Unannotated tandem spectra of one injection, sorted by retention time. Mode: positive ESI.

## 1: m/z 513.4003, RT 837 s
strong (>30%): 513.397
medium (5-30%): 391.087 390.914 385.283 343.214 341.166 181.023 165.107 158.962 93.071

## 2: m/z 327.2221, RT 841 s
strong (>30%): 327.219
medium (5-30%): 325.207 256.265 235.929 235.906 230.873 215.009 199.078 158.960 130.956

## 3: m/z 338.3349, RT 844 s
strong (>30%): 338.336
medium (5-30%): 265.116 233.098 201.134 170.156 131.051 125.093 121.099 117.074 101.069

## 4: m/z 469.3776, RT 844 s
strong (>30%): 469.378
medium (5-30%): 467.352 421.247 419.250 271.098 259.239 190.084 133.082 122.075 101.063

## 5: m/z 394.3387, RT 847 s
strong (>30%): 394.339
medium (5-30%): 134.094
weak (<5%): 325.251 324.253 323.254 322.247 158.964 156.976 135.096 133.088

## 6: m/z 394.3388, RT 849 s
strong (>30%): 394.339
medium (5-30%): 323.251 134.094
weak (<5%): 324.254 322.243 282.213 135.097 106.062

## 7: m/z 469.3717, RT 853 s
strong (>30%): 469.370
medium (5-30%): 467.359 466.930 429.749 426.122 360.780 297.130 170.992 168.021 102.016

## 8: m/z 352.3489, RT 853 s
strong (>30%): 352.348
medium (5-30%): 350.134 305.063 291.073 287.227 204.073 190.040 163.100 157.998 157.105

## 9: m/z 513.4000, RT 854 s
strong (>30%): 513.397
medium (5-30%): 481.190 462.213 345.225 343.230 310.892 286.141 205.128 184.883 133.093

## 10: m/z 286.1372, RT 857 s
strong (>30%): 202.054 201.050 135.042 115.054
medium (5-30%): 286.134 235.894 228.895 220.862 171.038 143.045

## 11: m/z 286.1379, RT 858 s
strong (>30%): 286.135 201.051 143.045 135.045
medium (5-30%): 210.880 202.053 192.872 136.047 115.053 112.074

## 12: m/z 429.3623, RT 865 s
strong (>30%): 191.101 165.087
medium (5-30%): 219.130 205.119 177.085 175.109 166.092 163.112 159.115 149.094

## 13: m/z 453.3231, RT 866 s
strong (>30%): 187.032
medium (5-30%): 453.327 451.184 315.198 286.103 215.026 188.035 174.041 167.967 93.928

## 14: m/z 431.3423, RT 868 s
strong (>30%): 165.088
medium (5-30%): 429.365 429.327 259.210 175.103 167.071 159.119 150.087 149.103 89.932

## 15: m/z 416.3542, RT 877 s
strong (>30%): 416.357 191.105 151.073
medium (5-30%): 414.305 205.116 192.111 173.090 152.077 150.062 123.077

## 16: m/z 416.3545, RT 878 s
strong (>30%): 151.071
medium (5-30%): 416.353 192.104 191.104 165.084 152.075 150.063
weak (<5%): 163.109 153.081 123.075

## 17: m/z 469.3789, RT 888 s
strong (>30%): 469.374
medium (5-30%): 467.554 466.515 334.173 290.899 288.176 287.158 237.006 196.881 162.993

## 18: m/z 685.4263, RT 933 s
strong (>30%): 685.424
medium (5-30%): 669.310 619.447 615.141 614.313 569.724 450.911 417.273 354.117 153.091

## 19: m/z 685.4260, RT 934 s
strong (>30%): 685.427
medium (5-30%): 683.412 583.394 426.208
weak (<5%): 670.443 657.433 633.682 577.370 342.988 268.111

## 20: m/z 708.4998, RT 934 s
strong (>30%): 664.446 663.442 608.382 607.381 552.324 551.319 496.257 495.259
medium (5-30%): 609.394 439.200

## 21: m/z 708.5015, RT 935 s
strong (>30%): 664.448 663.452 607.383 551.325 495.259
medium (5-30%): 608.390 552.316 497.278 496.257 439.201

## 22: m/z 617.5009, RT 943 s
strong (>30%): 617.502 321.237
medium (5-30%): 322.239
weak (<5%): 604.696 562.207 525.513 326.213 323.247 323.204 304.293

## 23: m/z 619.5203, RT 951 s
strong (>30%): 619.519 323.251
medium (5-30%): 617.505 324.250 321.235
weak (<5%): 617.413 345.202 167.020 150.098 133.088

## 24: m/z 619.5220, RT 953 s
strong (>30%): 619.521 323.252
medium (5-30%): 617.514 324.257 321.235 319.258
weak (<5%): 484.188 474.453 325.260 322.234

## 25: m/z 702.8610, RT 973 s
strong (>30%): 226.950
medium (5-30%): 430.912 362.926 294.938 158.963
weak (<5%): 436.097 228.957 227.954 184.066

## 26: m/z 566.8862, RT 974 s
strong (>30%): 226.949 158.962
medium (5-30%): 534.297 518.613 305.128 294.935 228.957 227.951 182.897 159.969

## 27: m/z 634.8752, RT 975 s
strong (>30%): 226.949 158.963
medium (5-30%): 586.693 527.359 511.319 430.911 362.927 298.831 264.261 227.955

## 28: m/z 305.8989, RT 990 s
strong (>30%): 253.883 246.862 226.894 208.884 190.871 172.863 162.873
medium (5-30%): 282.876 254.885 218.863

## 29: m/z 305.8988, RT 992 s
strong (>30%): 226.895 218.868 208.883 200.866 194.868 190.871 173.868 172.862 156.866
medium (5-30%): 179.877

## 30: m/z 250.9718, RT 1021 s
strong (>30%): 115.959
medium (5-30%): 227.951 213.904 201.897 148.969 145.996 133.969 117.965 107.924 97.960

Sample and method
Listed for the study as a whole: Homo sapiens, Rattus norvegicus
MS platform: maXis
Preparation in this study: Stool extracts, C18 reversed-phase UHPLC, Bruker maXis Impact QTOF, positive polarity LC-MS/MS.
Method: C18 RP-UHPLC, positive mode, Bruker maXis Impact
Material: stool
Dataset: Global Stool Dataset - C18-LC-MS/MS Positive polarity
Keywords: Stool
